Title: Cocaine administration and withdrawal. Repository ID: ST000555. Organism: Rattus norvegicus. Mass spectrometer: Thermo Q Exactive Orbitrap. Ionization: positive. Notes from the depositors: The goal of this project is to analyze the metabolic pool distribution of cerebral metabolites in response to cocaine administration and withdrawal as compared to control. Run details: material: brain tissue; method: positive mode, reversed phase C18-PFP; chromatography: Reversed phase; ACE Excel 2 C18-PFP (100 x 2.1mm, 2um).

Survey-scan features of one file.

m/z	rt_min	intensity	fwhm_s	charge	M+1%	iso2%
318.1	0.65	1.2e5	1	-	-	-
206.2	0.65	8.4e4	2	-	-	-
299.7	0.65	6.1e4	2	-	-	-
948.3	0.65	4.3e4	4	-	-	-
973.7	0.65	4.0e4	4	-	-	-
732.0	0.65	3.3e4	3	-	-	-
142.1	0.66	1.6e5	2	-	-	-
151.1	0.66	1.5e5	2	-	-	-
126.2	0.66	1.3e5	1	-	-	-
231.0	0.66	8.1e4	1	-	-	-
989.9	0.66	5.6e4	3	1	75	-
928.9	0.66	5.4e4	3	-	-	-
201.1	0.66	5.2e4	2	-	-	-
967.0	0.66	4.9e4	3	-	-	-
975.7	0.66	4.6e4	5	-	-	-
831.4	0.66	4.5e4	4	-	-	-
304.9	0.66	4.4e4	1	-	-	-
523.8	0.66	3.8e4	4	-	-	-
978.3	0.66	3.6e4	3	-	-	-
399.1	0.66	1.5e5	1	-	-	-
179.0	0.66	1.1e5	1	-	-	-
367.2	0.66	9.1e4	1	-	-	-
238.1	0.66	8.0e4	2	1	23	-
867.8	0.66	7.2e4	1	-	-	-
309.1	0.66	5.9e4	6	-	-	-
143.1	0.66	4.8e4	2	-	-	-
958.5	0.66	4.6e4	3	-	-	-
940.6	0.66	4.4e4	6	-	-	-
911.0	0.66	4.4e4	5	-	-	-
961.6	0.66	4.3e4	5	-	-	-
292.9	0.66	3.6e4	2	-	-	-
108.2	0.66	3.4e4	1	-	-	-
276.2	0.67	1.5e5	2	-	-	-
431.0	0.67	7.6e4	2	-	-	-
313.8	0.67	5.0e4	1	-	-	-
245.1	0.67	4.9e4	3	-	-	-
355.8	0.67	4.2e4	4	-	-	-
880.8	0.67	4.2e4	2	-	-	-
289.1	0.67	3.7e4	1	-	-	-
306.1	0.67	9.3e4	2	-	-	-
